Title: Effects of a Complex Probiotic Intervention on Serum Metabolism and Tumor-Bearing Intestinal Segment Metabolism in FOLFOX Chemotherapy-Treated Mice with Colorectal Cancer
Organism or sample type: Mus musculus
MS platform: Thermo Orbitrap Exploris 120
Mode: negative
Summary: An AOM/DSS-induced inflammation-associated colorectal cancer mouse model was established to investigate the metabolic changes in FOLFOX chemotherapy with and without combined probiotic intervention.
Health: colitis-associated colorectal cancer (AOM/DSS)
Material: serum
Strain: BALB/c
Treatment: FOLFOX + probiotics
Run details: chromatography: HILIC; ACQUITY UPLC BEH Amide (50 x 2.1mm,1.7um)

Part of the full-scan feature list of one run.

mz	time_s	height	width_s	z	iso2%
289.948	245	3.3e4	2	-	-
203.066	246	7.6e4	6	-	-
89.024	247	1.7e6	5	1	-
96.956	247	8.0e5	3	-	-
303.232	247	3.6e5	69	-	-
176.933	247	2.7e5	4	-	-
73.029	247	2.6e5	4	-	-
218.904	247	2.5e5	3	-	-
103.039	247	2.3e5	7	-	-
116.071	247	1.9e5	9	-	-
198.927	247	1.9e5	3	-	-
312.880	247	1.6e5	4	-	-
96.934	247	1.5e5	3	-	-
96.984	247	1.4e5	2	-	-
112.051	247	1.4e5	9	-	-
538.255	247	1.2e5	2	-	-
156.926	247	1.1e5	4	-	-
123.901	247	1.1e5	8	-	-
1116.231	247	8.5e4	3	-	-
112.985	247	8.1e4	9	-	-
241.216	247	7.5e4	15	-	-
114.055	247	7.3e4	6	-	-
269.211	247	7.2e4	11	-	-
316.871	247	7.1e4	3	-	-
305.247	247	6.2e4	15	-	-
437.289	247	4.7e4	6	-	-
115.039	247	3.7e4	10	-	-
234.879	247	3.6e4	3	-	-
195.926	248	1.9e6	3	-	-
176.916	248	1.7e6	3	-	-
236.882	248	1.7e6	3	-	-
336.857	248	1.2e6	4	-	-
254.893	248	1.2e6	3	-	-
97.959	248	9.8e5	3	-	-
98.964	248	9.0e5	3	-	-
96.964	248	7.6e5	3	-	-
96.955	248	7.4e5	3	-	-
259.838	248	4.5e5	4	-	-
314.875	248	4.5e5	3	-	-
79.957	248	3.7e5	3	-	-
